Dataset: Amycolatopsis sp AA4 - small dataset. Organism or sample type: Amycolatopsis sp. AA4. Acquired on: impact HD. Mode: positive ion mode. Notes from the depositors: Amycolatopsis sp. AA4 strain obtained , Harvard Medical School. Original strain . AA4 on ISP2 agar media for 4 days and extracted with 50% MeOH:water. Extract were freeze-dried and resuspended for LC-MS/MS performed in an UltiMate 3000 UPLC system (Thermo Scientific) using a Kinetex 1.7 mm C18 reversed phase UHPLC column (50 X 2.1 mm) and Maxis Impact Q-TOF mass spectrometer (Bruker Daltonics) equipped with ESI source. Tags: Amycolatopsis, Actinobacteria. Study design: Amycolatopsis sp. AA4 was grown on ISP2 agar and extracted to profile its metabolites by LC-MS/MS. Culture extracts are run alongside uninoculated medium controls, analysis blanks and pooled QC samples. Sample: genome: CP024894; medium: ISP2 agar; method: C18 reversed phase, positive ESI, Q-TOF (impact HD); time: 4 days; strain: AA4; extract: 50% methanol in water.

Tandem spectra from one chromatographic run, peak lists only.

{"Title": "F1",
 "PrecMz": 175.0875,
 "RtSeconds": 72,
 "mz": [69.037, 70.033, 79.023, 84.051, 86.066, 96.052, 114.065, 115.069, 126.978, 128.024, 128.977, 129.078, 130.040, 131.040, 133.039, 146.039, 154.978, 158.039],
 "rel_int": [88, 38, 47, 34, 455, 62, 999, 67, 29, 59, 30, 32, 237, 33, 191, 34, 34, 106]}

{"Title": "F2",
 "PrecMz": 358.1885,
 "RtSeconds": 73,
 "mz": [70.033, 84.050, 86.066, 116.044, 126.066, 128.082, 136.039, 141.078, 148.036, 155.095, 167.059, 180.091, 181.076, 183.130, 209.074, 229.138, 245.098, 246.100],
 "rel_int": [259, 170, 176, 80, 132, 192, 80, 78, 71, 72, 81, 75, 168, 87, 88, 102, 999, 139]}

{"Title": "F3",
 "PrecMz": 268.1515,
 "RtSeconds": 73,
 "mz": [70.033, 84.051, 98.032, 112.049, 125.046, 126.048, 126.065, 153.043, 154.051, 161.085, 181.114, 183.130, 209.111, 210.113, 211.126, 226.139, 227.142, 268.150],
 "rel_int": [22, 62, 24, 36, 511, 33, 30, 58, 80, 21, 113, 54, 999, 113, 92, 198, 26, 41]}

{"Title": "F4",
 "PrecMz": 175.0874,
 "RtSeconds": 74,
 "mz": [69.038, 79.023, 86.067, 87.070, 96.053, 97.036, 114.065, 115.067, 126.980, 128.024, 130.041, 131.041, 133.039, 134.046, 146.037, 147.068, 154.977, 158.038],
 "rel_int": [70, 56, 368, 20, 54, 21, 999, 61, 32, 49, 161, 23, 138, 43, 23, 22, 28, 48]}

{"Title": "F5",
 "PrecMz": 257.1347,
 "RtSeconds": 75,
 "mz": [82.034, 84.014, 84.051, 86.066, 98.031, 100.010, 100.048, 108.052, 110.043, 110.069, 126.089, 128.081, 130.025, 134.071, 144.043, 165.118, 195.093, 229.138],
 "rel_int": [255, 207, 610, 365, 199, 267, 999, 204, 212, 268, 488, 214, 857, 251, 298, 302, 218, 760]}

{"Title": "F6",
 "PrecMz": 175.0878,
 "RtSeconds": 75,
 "mz": [69.038, 70.033, 79.025, 86.067, 87.072, 96.053, 97.037, 99.966, 114.065, 115.068, 126.982, 128.024, 130.040, 133.039, 156.978, 158.039],
 "rel_int": [41, 22, 43, 240, 25, 52, 46, 22, 999, 73, 29, 23, 121, 115, 21, 38]}

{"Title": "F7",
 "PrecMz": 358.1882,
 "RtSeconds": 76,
 "mz": [70.033, 84.014, 84.051, 86.067, 126.065, 128.084, 141.078, 148.037, 167.060, 181.078, 183.039, 183.130, 209.075, 213.106, 229.138, 245.099, 246.100, 300.121],
 "rel_int": [273, 111, 221, 168, 90, 225, 182, 115, 90, 363, 92, 101, 174, 97, 197, 999, 152, 93]}

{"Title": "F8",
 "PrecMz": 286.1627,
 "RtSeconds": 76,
 "mz": [70.033, 84.050, 86.067, 98.068, 112.049, 116.043, 127.061, 129.077, 130.060, 141.077, 144.077, 146.038, 155.059, 157.075, 176.089, 223.126, 229.138, 284.124],
 "rel_int": [773, 679, 307, 221, 229, 171, 999, 206, 267, 278, 499, 226, 207, 491, 236, 231, 443, 180]}

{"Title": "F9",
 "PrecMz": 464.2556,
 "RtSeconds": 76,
 "mz": [84.051, 126.066, 164.086, 210.095, 211.095, 221.112, 240.107, 241.139, 256.188, 290.135, 302.196, 312.180, 334.202, 380.210, 381.213, 392.210, 410.221, 411.225],
 "rel_int": [330, 761, 176, 443, 88, 156, 208, 151, 76, 109, 101, 101, 247, 999, 249, 100, 373, 87]}

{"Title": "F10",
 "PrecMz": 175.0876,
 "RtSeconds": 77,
 "mz": [69.038, 70.032, 79.023, 86.067, 96.052, 114.065, 115.069, 128.025, 130.040, 133.040, 146.038, 154.977, 158.038],
 "rel_int": [53, 24, 32, 334, 89, 999, 45, 31, 136, 62, 20, 22, 47]}

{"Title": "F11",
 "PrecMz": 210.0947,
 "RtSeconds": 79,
 "mz": [85.010, 95.032, 96.016, 97.018, 103.026, 120.054, 121.051, 135.067, 147.069, 150.067, 153.080, 163.065, 164.049, 164.083, 166.077, 181.077, 192.083, 210.093],
 "rel_int": [61, 54, 999, 87, 49, 71, 82, 66, 97, 157, 54, 110, 68, 53, 111, 59, 52, 369]}

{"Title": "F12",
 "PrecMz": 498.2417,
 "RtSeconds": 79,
 "mz": [84.051, 116.044, 126.066, 189.103, 198.072, 212.090, 228.086, 229.139, 244.081, 267.120, 275.126, 336.181, 346.167, 414.196, 415.199, 426.198, 444.208, 445.210],
 "rel_int": [238, 409, 746, 177, 148, 221, 450, 514, 272, 243, 130, 168, 149, 999, 315, 181, 666, 159]}

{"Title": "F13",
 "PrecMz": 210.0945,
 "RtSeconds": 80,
 "mz": [95.033, 96.016, 120.054, 121.051, 122.035, 137.056, 147.069, 149.084, 150.067, 153.081, 163.064, 164.049, 164.086, 165.082, 166.075, 181.077, 193.076, 210.094],
 "rel_int": [67, 999, 103, 84, 50, 48, 120, 50, 156, 51, 93, 54, 68, 55, 70, 76, 53, 317]}

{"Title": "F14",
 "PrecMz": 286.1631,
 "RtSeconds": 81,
 "mz": [70.033, 72.049, 84.051, 86.066, 110.043, 127.061, 128.047, 142.098, 143.098, 155.060, 156.051, 157.074, 159.071, 183.040, 186.082, 214.081, 223.127, 229.138],
 "rel_int": [999, 278, 947, 466, 269, 870, 237, 477, 299, 443, 258, 682, 270, 321, 266, 662, 232, 585]}

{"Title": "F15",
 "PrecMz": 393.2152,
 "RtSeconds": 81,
 "mz": [116.044, 150.069, 164.085, 180.083, 182.097, 198.094, 210.094, 212.110, 216.106, 230.122, 231.125, 231.153, 307.154, 309.169, 310.172, 339.181, 355.176, 357.192],
 "rel_int": [133, 514, 260, 124, 186, 283, 176, 290, 707, 999, 126, 110, 375, 881, 190, 197, 247, 193]}

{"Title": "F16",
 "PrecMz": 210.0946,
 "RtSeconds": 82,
 "mz": [95.031, 96.016, 97.019, 120.055, 121.051, 122.057, 135.070, 137.047, 141.080, 146.036, 147.068, 150.068, 153.079, 163.065, 164.051, 165.081, 166.076, 210.095],
 "rel_int": [66, 999, 43, 77, 64, 51, 45, 37, 38, 43, 112, 118, 47, 106, 42, 61, 48, 278]}

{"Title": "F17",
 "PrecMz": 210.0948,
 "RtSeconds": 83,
 "mz": [95.032, 96.016, 97.019, 120.055, 121.049, 122.033, 132.046, 135.067, 147.069, 149.084, 150.067, 163.067, 164.049, 164.066, 164.090, 165.082, 193.079, 210.095],
 "rel_int": [38, 999, 39, 101, 78, 45, 40, 74, 102, 68, 90, 95, 39, 40, 40, 66, 40, 311]}

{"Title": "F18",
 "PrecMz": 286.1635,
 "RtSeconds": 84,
 "mz": [70.033, 84.050, 86.066, 112.050, 116.044, 127.062, 128.043, 130.061, 142.100, 155.060, 155.131, 157.074, 159.071, 171.069, 183.039, 186.082, 214.081, 229.137],
 "rel_int": [734, 715, 211, 172, 208, 999, 178, 215, 440, 287, 243, 362, 178, 283, 202, 202, 574, 411]}

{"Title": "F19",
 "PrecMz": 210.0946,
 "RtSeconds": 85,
 "mz": [84.050, 96.016, 103.028, 106.038, 121.050, 134.056, 135.068, 141.078, 147.067, 148.051, 150.066, 151.061, 162.032, 163.065, 165.079, 181.077, 192.081, 210.093],
 "rel_int": [67, 999, 42, 42, 41, 41, 73, 43, 105, 57, 35, 39, 35, 44, 40, 63, 39, 290]}

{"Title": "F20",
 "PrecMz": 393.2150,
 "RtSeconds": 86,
 "mz": [116.044, 120.055, 150.069, 164.086, 180.081, 182.097, 198.094, 210.094, 212.111, 216.106, 230.122, 231.126, 307.153, 309.169, 310.174, 339.181, 355.178, 357.192],
 "rel_int": [112, 123, 451, 228, 139, 155, 239, 135, 277, 637, 999, 160, 362, 681, 136, 137, 242, 141]}

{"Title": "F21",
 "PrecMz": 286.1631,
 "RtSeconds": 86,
 "mz": [70.033, 84.050, 86.067, 98.069, 116.044, 120.057, 127.061, 142.099, 143.098, 144.077, 155.059, 155.131, 157.074, 159.069, 183.038, 186.081, 214.080, 229.138],
 "rel_int": [948, 829, 395, 209, 287, 216, 999, 463, 220, 325, 466, 317, 220, 352, 287, 208, 790, 719]}

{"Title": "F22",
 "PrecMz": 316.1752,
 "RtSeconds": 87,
 "mz": [70.033, 72.049, 84.051, 86.066, 116.045, 129.077, 130.040, 146.036, 157.075, 169.112, 174.093, 175.098, 209.113, 215.121, 216.124, 229.138, 243.074, 255.119],
 "rel_int": [630, 109, 162, 111, 111, 84, 97, 82, 486, 136, 151, 110, 86, 999, 126, 741, 96, 112]}

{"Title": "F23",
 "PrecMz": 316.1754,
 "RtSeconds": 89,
 "mz": [70.033, 84.051, 86.066, 128.082, 157.075, 159.071, 169.112, 174.091, 185.074, 188.051, 210.073, 211.072, 215.121, 216.124, 229.137, 230.140, 255.116, 314.165],
 "rel_int": [626, 103, 135, 81, 552, 107, 119, 141, 118, 99, 86, 112, 999, 108, 650, 74, 105, 69]}

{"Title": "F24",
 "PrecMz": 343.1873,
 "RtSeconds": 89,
 "mz": [70.032, 84.050, 86.067, 125.046, 141.078, 143.094, 155.060, 169.076, 173.071, 185.073, 201.104, 211.090, 211.127, 214.958, 229.138, 267.120, 295.883, 309.133],
 "rel_int": [385, 259, 316, 143, 435, 295, 261, 128, 999, 179, 126, 192, 255, 213, 333, 152, 130, 234]}

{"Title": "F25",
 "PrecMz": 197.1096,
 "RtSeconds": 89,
 "mz": [70.033, 72.050, 83.030, 84.050, 105.043, 106.038, 108.016, 109.048, 112.051, 120.054, 124.085, 134.072, 136.051, 140.082, 150.069, 154.050, 169.112, 197.109],
 "rel_int": [245, 211, 901, 422, 131, 215, 164, 134, 144, 204, 183, 386, 136, 135, 201, 600, 235, 999]}

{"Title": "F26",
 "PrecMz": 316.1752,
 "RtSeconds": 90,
 "mz": [70.033, 84.050, 86.066, 110.044, 130.038, 132.078, 151.053, 157.075, 169.112, 174.092, 188.052, 210.073, 211.068, 215.121, 216.124, 229.139, 230.141, 255.120],
 "rel_int": [473, 105, 143, 77, 68, 70, 101, 505, 117, 115, 104, 68, 71, 999, 139, 550, 77, 124]}

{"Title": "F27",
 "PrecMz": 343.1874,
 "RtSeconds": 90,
 "mz": [70.033, 84.052, 86.067, 116.045, 129.078, 130.042, 132.077, 141.078, 143.095, 155.059, 169.076, 173.072, 211.091, 211.126, 229.138, 267.121, 309.134, 343.187],
 "rel_int": [389, 202, 453, 155, 186, 169, 175, 388, 354, 280, 143, 999, 250, 196, 437, 190, 410, 166]}

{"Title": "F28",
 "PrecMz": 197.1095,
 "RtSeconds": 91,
 "mz": [70.033, 72.048, 83.029, 84.050, 94.036, 95.032, 100.048, 108.017, 120.053, 123.067, 124.087, 134.072, 135.073, 151.066, 153.042, 154.051, 169.111, 197.110],
 "rel_int": [312, 121, 999, 225, 96, 93, 197, 98, 129, 120, 129, 364, 145, 97, 141, 303, 188, 976]}

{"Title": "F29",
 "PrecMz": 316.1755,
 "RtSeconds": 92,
 "mz": [70.033, 72.049, 84.050, 86.066, 151.054, 157.075, 169.111, 174.092, 185.073, 188.052, 209.110, 210.072, 211.070, 215.121, 216.123, 224.092, 229.138, 230.143],
 "rel_int": [550, 83, 161, 131, 124, 508, 160, 122, 129, 125, 87, 112, 138, 999, 112, 98, 694, 78]}

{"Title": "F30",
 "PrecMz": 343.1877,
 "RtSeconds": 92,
 "mz": [70.033, 84.050, 86.066, 129.077, 141.078, 143.094, 155.059, 169.076, 173.071, 174.075, 183.129, 185.073, 211.090, 211.126, 229.137, 267.118, 309.133, 343.189],
 "rel_int": [403, 144, 321, 152, 282, 315, 212, 124, 999, 121, 125, 127, 233, 168, 260, 161, 243, 173]}

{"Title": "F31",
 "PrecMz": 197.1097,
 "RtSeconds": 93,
 "mz": [70.033, 83.029, 84.051, 98.031, 110.033, 112.051, 119.048, 120.054, 123.066, 124.086, 126.064, 134.072, 135.071, 141.114, 152.085, 154.052, 169.112, 197.110],
 "rel_int": [282, 806, 368, 134, 80, 81, 80, 84, 165, 149, 85, 547, 97, 80, 81, 322, 205, 999]}

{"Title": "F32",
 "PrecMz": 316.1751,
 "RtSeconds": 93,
 "mz": [70.033, 84.051, 86.067, 120.054, 123.054, 130.040, 146.037, 151.054, 157.075, 158.074, 169.112, 185.073, 211.071, 215.122, 216.124, 224.092, 229.138, 230.139],
 "rel_int": [601, 143, 276, 122, 118, 130, 138, 169, 590, 120, 165, 141, 295, 999, 174, 129, 866, 119]}

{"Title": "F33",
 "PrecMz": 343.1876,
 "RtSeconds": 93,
 "mz": [70.033, 86.067, 125.046, 129.078, 141.079, 143.094, 152.057, 155.059, 166.073, 169.076, 173.071, 201.103, 211.091, 211.126, 229.138, 267.122, 309.134, 343.186],
 "rel_int": [265, 434, 123, 127, 247, 292, 104, 221, 104, 103, 999, 95, 102, 166, 306, 149, 271, 151]}

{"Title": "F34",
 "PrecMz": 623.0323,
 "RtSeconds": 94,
 "mz": [331.942, 351.951, 373.957, 393.960, 413.972, 415.966, 455.982, 457.979, 475.989, 477.985, 540.004, 541.007, 558.014, 623.031],
 "rel_int": [61, 53, 39, 182, 87, 108, 143, 42, 138, 235, 787, 73, 206, 999]}

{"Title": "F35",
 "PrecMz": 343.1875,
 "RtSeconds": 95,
 "mz": [70.033, 84.051, 86.067, 125.046, 129.078, 141.078, 143.094, 152.057, 155.060, 169.075, 173.071, 183.128, 211.126, 229.138, 267.120, 295.922, 309.133, 343.184],
 "rel_int": [429, 168, 349, 138, 158, 189, 315, 130, 216, 118, 999, 170, 154, 286, 206, 114, 232, 131]}

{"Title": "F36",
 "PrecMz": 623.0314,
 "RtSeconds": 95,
 "mz": [213.106, 289.930, 331.946, 351.951, 373.957, 393.965, 413.972, 415.968, 455.982, 457.975, 475.991, 477.986, 540.005, 541.004, 558.016, 623.032],
 "rel_int": [33, 40, 89, 52, 33, 145, 122, 78, 148, 49, 139, 246, 700, 86, 234, 999]}

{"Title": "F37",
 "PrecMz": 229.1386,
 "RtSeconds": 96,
 "mz": [70.033, 84.050, 86.066, 105.041, 108.018, 116.044, 127.007, 130.039, 156.034, 158.005, 168.047, 183.037, 183.073, 184.028, 184.078, 210.059, 211.067, 212.021],
 "rel_int": [559, 240, 388, 115, 158, 659, 189, 103, 331, 431, 101, 100, 656, 199, 107, 999, 180, 849]}

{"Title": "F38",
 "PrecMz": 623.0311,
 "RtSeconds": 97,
 "mz": [331.944, 351.951, 353.949, 393.964, 413.971, 415.964, 455.981, 457.981, 475.990, 477.986, 478.979, 540.003, 541.004, 558.016, 623.031],
 "rel_int": [98, 67, 40, 150, 102, 114, 125, 57, 149, 252, 41, 823, 69, 269, 999]}

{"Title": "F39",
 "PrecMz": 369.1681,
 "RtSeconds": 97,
 "mz": [84.050, 86.067, 116.045, 120.055, 126.065, 127.062, 129.078, 130.061, 141.079, 155.060, 173.071, 176.060, 195.092, 197.073, 197.109, 198.077, 208.078, 369.167],
 "rel_int": [238, 118, 410, 114, 130, 399, 99, 98, 124, 208, 279, 112, 93, 999, 141, 82, 90, 110]}

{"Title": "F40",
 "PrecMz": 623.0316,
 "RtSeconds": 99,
 "mz": [289.930, 290.916, 331.943, 351.953, 393.964, 413.968, 415.967, 455.982, 475.990, 477.985, 540.003, 541.006, 558.015, 623.031],
 "rel_int": [44, 36, 79, 63, 114, 89, 77, 115, 146, 283, 762, 65, 215, 999]}

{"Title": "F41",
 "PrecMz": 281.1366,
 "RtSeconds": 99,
 "mz": [84.051, 120.056, 130.040, 147.069, 148.072, 163.101, 195.095, 281.136],
 "rel_int": [27, 49, 31, 999, 115, 24, 24, 674]}

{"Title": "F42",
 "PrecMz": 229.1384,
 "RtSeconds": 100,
 "mz": [70.032, 80.018, 84.050, 86.067, 103.026, 108.019, 116.044, 127.007, 130.042, 156.033, 158.005, 183.072, 184.029, 202.042, 210.057, 211.068, 212.019, 227.103],
 "rel_int": [400, 146, 154, 340, 205, 253, 524, 222, 212, 199, 500, 411, 128, 186, 218, 152, 999, 157]}

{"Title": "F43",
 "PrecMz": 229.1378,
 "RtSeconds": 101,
 "mz": [70.033, 84.050, 86.067, 103.027, 108.017, 110.043, 116.045, 125.045, 127.007, 130.040, 156.059, 158.005, 158.073, 183.072, 184.028, 184.078, 185.086, 212.019],
 "rel_int": [356, 147, 229, 144, 183, 205, 630, 157, 223, 156, 155, 391, 180, 585, 138, 152, 144, 999]}

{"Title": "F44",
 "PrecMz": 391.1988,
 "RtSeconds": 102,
 "mz": [84.050, 116.044, 128.083, 150.068, 164.085, 174.092, 198.095, 210.094, 212.110, 216.106, 230.122, 231.126, 248.133, 257.172, 294.093, 307.153, 309.169, 355.177],
 "rel_int": [116, 122, 100, 169, 178, 89, 129, 102, 155, 271, 999, 105, 98, 87, 110, 396, 337, 283]}

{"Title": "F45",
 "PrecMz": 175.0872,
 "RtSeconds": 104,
 "mz": [69.038, 70.033, 86.066, 87.070, 91.026, 99.967, 103.981, 117.032, 121.993, 126.980, 128.980, 129.078, 130.040, 132.020, 132.077, 146.040, 154.978, 156.975],
 "rel_int": [177, 32, 999, 76, 28, 47, 34, 24, 35, 96, 33, 39, 124, 42, 32, 29, 94, 41]}

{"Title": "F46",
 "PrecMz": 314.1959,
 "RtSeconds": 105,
 "mz": [84.051, 86.067, 98.068, 123.054, 126.065, 142.063, 151.053, 157.075, 182.078, 201.104, 208.066, 210.074, 224.091, 226.070, 227.100, 238.070, 252.088, 268.083],
 "rel_int": [503, 541, 350, 371, 376, 596, 654, 354, 348, 907, 356, 999, 831, 317, 401, 586, 684, 323]}

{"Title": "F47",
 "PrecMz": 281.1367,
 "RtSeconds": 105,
 "mz": [84.051, 86.067, 100.047, 120.055, 144.057, 146.036, 147.069, 148.071, 163.102, 165.043, 165.082, 175.102, 179.098, 195.095, 281.137],
 "rel_int": [55, 31, 22, 53, 20, 27, 999, 99, 38, 24, 28, 29, 31, 39, 725]}

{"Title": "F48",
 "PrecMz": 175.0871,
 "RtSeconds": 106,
 "mz": [69.038, 70.034, 86.066, 87.070, 99.966, 117.031, 126.978, 128.024, 129.076, 130.041, 132.019, 158.037],
 "rel_int": [154, 30, 999, 69, 27, 37, 25, 33, 47, 122, 37, 37]}

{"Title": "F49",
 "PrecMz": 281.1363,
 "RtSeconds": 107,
 "mz": [84.051, 86.065, 120.054, 130.040, 146.035, 147.068, 148.071, 158.038, 159.070, 160.052, 162.069, 163.100, 165.080, 175.100, 177.084, 214.079, 237.107, 281.136],
 "rel_int": [37, 23, 26, 35, 27, 999, 112, 31, 30, 23, 26, 52, 22, 34, 20, 21, 22, 665]}

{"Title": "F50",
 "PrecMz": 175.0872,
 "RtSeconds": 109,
 "mz": [69.037, 86.066, 87.069, 87.983, 98.978, 104.022, 115.026, 117.031, 121.994, 129.077, 130.039, 132.020, 132.057, 132.076, 144.055, 146.037, 158.038, 173.086],
 "rel_int": [123, 999, 53, 21, 25, 25, 21, 70, 22, 35, 142, 61, 33, 27, 33, 29, 36, 26]}

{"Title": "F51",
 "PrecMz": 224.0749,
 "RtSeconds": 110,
 "mz": [91.025, 106.037, 119.024, 120.053, 126.029, 133.052, 134.036, 134.060, 136.051, 137.052, 137.083, 149.084, 161.050, 161.086, 165.080, 179.063, 182.062, 195.092],
 "rel_int": [524, 163, 774, 123, 159, 337, 213, 128, 999, 125, 164, 261, 222, 121, 179, 135, 150, 128]}

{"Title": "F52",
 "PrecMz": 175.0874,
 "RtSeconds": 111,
 "mz": [69.037, 86.066, 87.071, 87.984, 95.030, 104.020, 115.028, 117.032, 128.025, 129.076, 130.040, 131.043, 132.020, 132.056, 144.057, 146.038, 158.039, 173.087],
 "rel_int": [137, 999, 69, 40, 41, 30, 63, 86, 57, 43, 214, 32, 78, 35, 48, 64, 64, 53]}

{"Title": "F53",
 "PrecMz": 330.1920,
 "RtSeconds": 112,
 "mz": [70.034, 84.050, 86.066, 110.042, 112.050, 116.045, 128.045, 128.082, 132.077, 147.032, 167.037, 167.096, 171.091, 173.069, 174.093, 215.085, 229.138, 271.093],
 "rel_int": [351, 243, 347, 183, 262, 470, 252, 577, 185, 299, 307, 208, 171, 169, 171, 265, 999, 184]}

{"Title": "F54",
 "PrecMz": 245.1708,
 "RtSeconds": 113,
 "mz": [84.013, 84.051, 86.067, 110.043, 116.045, 120.031, 120.054, 130.039, 130.063, 132.056, 146.036, 151.059, 158.036, 159.071, 160.073, 170.040, 199.073, 200.077],
 "rel_int": [125, 239, 999, 152, 128, 110, 191, 416, 150, 170, 175, 129, 125, 196, 118, 114, 120, 105]}

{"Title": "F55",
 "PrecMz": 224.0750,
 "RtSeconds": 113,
 "mz": [91.025, 106.037, 112.013, 119.023, 120.025, 120.053, 133.051, 134.038, 134.056, 136.051, 137.051, 137.083, 149.085, 161.048, 163.102, 164.048, 165.080, 179.062],
 "rel_int": [268, 163, 196, 682, 143, 173, 167, 114, 109, 999, 131, 295, 394, 197, 199, 121, 400, 208]}

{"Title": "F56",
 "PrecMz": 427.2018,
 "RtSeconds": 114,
 "mz": [84.051, 120.054, 126.066, 150.069, 180.080, 198.072, 198.094, 215.121, 216.105, 217.102, 229.139, 264.109, 271.163, 297.143, 343.155, 344.159, 373.167, 391.177],
 "rel_int": [144, 367, 208, 256, 129, 255, 260, 158, 560, 109, 122, 245, 113, 166, 999, 163, 188, 302]}

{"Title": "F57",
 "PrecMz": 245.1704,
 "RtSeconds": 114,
 "mz": [69.038, 84.012, 84.050, 86.067, 87.069, 112.085, 120.054, 121.039, 130.040, 132.056, 144.057, 156.058, 158.040, 158.064, 159.068, 160.051, 160.076, 184.053],
 "rel_int": [93, 153, 244, 999, 100, 134, 123, 108, 202, 105, 119, 109, 107, 106, 88, 94, 113, 93]}

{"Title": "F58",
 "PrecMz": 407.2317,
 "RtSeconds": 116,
 "mz": [86.066, 120.054, 132.077, 164.085, 168.081, 194.099, 196.114, 212.110, 230.123, 231.126, 245.170, 277.177, 323.186, 324.187, 353.196, 371.209, 372.214, 389.221],
 "rel_int": [151, 90, 77, 383, 84, 117, 270, 354, 999, 166, 67, 80, 701, 126, 135, 380, 70, 94]}

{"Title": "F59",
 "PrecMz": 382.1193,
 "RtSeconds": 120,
 "mz": [84.051, 86.030, 113.044, 114.028, 120.054, 121.001, 131.057, 209.111, 227.049, 249.070, 281.071, 285.100, 299.083, 313.096, 327.079, 331.105, 342.055, 380.174],
 "rel_int": [109, 365, 183, 757, 128, 101, 999, 107, 119, 244, 201, 197, 130, 210, 129, 95, 114, 110]}

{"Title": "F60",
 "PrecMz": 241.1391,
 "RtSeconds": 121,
 "mz": [70.033, 84.052, 86.064, 91.024, 95.022, 105.041, 110.041, 120.055, 121.048, 123.063, 128.011, 133.051, 147.069, 151.063, 193.077, 197.053, 221.074, 241.138],
 "rel_int": [999, 253, 147, 97, 94, 118, 97, 161, 116, 112, 88, 231, 369, 94, 218, 144, 214, 137]}

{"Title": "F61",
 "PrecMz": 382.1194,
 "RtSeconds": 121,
 "mz": [84.051, 86.030, 113.045, 114.028, 120.056, 131.057, 156.054, 213.104, 249.073, 277.070, 281.068, 285.100, 299.081, 309.067, 313.098, 327.076, 331.108, 380.173],
 "rel_int": [82, 234, 198, 524, 88, 999, 78, 82, 143, 74, 87, 144, 81, 118, 100, 109, 74, 101]}

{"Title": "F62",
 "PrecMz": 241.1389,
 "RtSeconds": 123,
 "mz": [70.033, 86.064, 103.028, 121.040, 122.068, 128.045, 130.042, 132.055, 133.050, 138.068, 147.069, 151.060, 152.083, 170.038, 177.045, 193.078, 197.052, 221.073],
 "rel_int": [999, 92, 107, 114, 68, 73, 87, 82, 174, 68, 340, 72, 106, 74, 120, 295, 73, 197]}

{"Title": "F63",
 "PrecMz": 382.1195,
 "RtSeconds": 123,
 "mz": [86.030, 113.044, 114.028, 120.054, 121.003, 126.066, 131.057, 166.065, 249.073, 281.068, 285.103, 297.066, 309.065, 313.099, 327.075, 331.110, 342.059, 380.174],
 "rel_int": [261, 249, 652, 141, 135, 128, 999, 108, 225, 137, 128, 109, 92, 128, 104, 96, 99, 100]}

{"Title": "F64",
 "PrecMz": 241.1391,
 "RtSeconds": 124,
 "mz": [70.034, 84.014, 84.051, 86.066, 95.030, 120.055, 121.038, 130.041, 132.057, 133.052, 147.069, 148.071, 152.049, 175.098, 193.079, 197.052, 221.074, 241.143],
 "rel_int": [999, 110, 216, 100, 76, 299, 147, 88, 109, 181, 387, 81, 93, 81, 212, 77, 194, 75]}

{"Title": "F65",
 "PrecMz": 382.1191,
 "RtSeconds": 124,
 "mz": [86.030, 113.044, 114.029, 121.004, 126.066, 131.056, 166.065, 219.060, 249.073, 281.068, 285.101, 299.080, 309.067, 313.097, 327.078, 331.111, 369.069, 380.170],
 "rel_int": [383, 121, 681, 88, 93, 999, 79, 87, 151, 87, 119, 86, 126, 111, 117, 134, 81, 137]}

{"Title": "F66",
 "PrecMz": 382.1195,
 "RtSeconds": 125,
 "mz": [86.030, 113.044, 114.028, 120.055, 131.057, 162.033, 216.040, 249.071, 281.069, 285.100, 299.081, 311.082, 313.098, 327.077, 331.108, 369.068, 373.101, 380.177],
 "rel_int": [278, 206, 696, 129, 999, 81, 89, 186, 107, 127, 95, 85, 148, 124, 119, 89, 105, 113]}

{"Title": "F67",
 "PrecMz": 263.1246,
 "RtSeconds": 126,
 "mz": [70.032, 91.024, 103.027, 116.044, 120.055, 121.058, 130.040, 132.020, 135.067, 147.070, 148.028, 149.085, 151.064, 157.053, 158.038, 159.040, 166.041, 175.066],
 "rel_int": [68, 51, 127, 240, 999, 85, 202, 141, 64, 52, 56, 69, 66, 227, 192, 63, 83, 267]}

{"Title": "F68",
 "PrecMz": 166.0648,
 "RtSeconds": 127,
 "mz": [77.007, 79.022, 84.930, 91.026, 93.040, 94.035, 95.021, 103.026, 104.030, 105.020, 119.042, 120.054, 121.057, 122.035, 122.058, 123.068, 164.073, 166.067],
 "rel_int": [156, 74, 62, 153, 141, 82, 84, 999, 82, 62, 58, 994, 194, 90, 143, 59, 114, 120]}

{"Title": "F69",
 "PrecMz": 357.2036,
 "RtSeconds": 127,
 "mz": [70.033, 84.051, 86.067, 98.068, 116.044, 141.079, 145.038, 158.095, 169.149, 170.151, 180.082, 183.093, 187.088, 197.111, 197.146, 200.074, 201.107, 215.121],
 "rel_int": [179, 465, 346, 830, 202, 134, 163, 131, 999, 132, 130, 164, 141, 201, 466, 160, 147, 183]}

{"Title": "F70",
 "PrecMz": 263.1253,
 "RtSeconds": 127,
 "mz": [70.033, 72.050, 84.050, 91.025, 103.027, 116.044, 120.055, 121.057, 130.040, 131.043, 132.020, 149.051, 149.084, 157.053, 158.038, 166.039, 167.098, 175.066],
 "rel_int": [38, 41, 53, 42, 102, 244, 999, 73, 200, 42, 79, 37, 55, 213, 210, 34, 33, 190]}

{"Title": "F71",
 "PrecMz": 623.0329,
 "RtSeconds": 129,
 "mz": [269.923, 289.933, 290.915, 331.944, 351.950, 353.946, 393.964, 413.971, 415.965, 455.982, 457.976, 475.990, 477.986, 540.004, 541.006, 558.014, 623.032],
 "rel_int": [37, 42, 35, 91, 72, 38, 170, 91, 102, 158, 50, 156, 271, 780, 74, 236, 999]}

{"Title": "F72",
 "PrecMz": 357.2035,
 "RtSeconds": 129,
 "mz": [70.032, 84.051, 86.066, 98.068, 116.045, 120.056, 128.082, 143.095, 145.039, 156.056, 158.097, 166.076, 169.149, 197.109, 197.145, 200.073, 215.120, 245.110],
 "rel_int": [150, 480, 412, 953, 186, 172, 235, 139, 197, 171, 170, 172, 999, 201, 585, 177, 234, 167]}

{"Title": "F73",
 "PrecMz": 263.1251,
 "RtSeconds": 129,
 "mz": [70.032, 72.049, 84.050, 86.067, 91.025, 103.026, 110.044, 116.044, 120.055, 121.058, 130.041, 132.019, 135.068, 136.049, 149.084, 157.054, 158.038, 175.066],
 "rel_int": [51, 43, 49, 36, 40, 115, 31, 185, 999, 90, 127, 58, 70, 41, 58, 167, 111, 149]}

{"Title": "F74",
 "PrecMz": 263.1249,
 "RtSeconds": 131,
 "mz": [70.033, 84.051, 94.035, 103.027, 110.044, 116.044, 120.055, 121.058, 130.040, 132.020, 132.056, 135.066, 136.051, 137.059, 157.054, 158.039, 175.065, 261.113],
 "rel_int": [53, 27, 32, 103, 27, 206, 999, 74, 145, 65, 28, 41, 28, 32, 130, 184, 169, 27]}
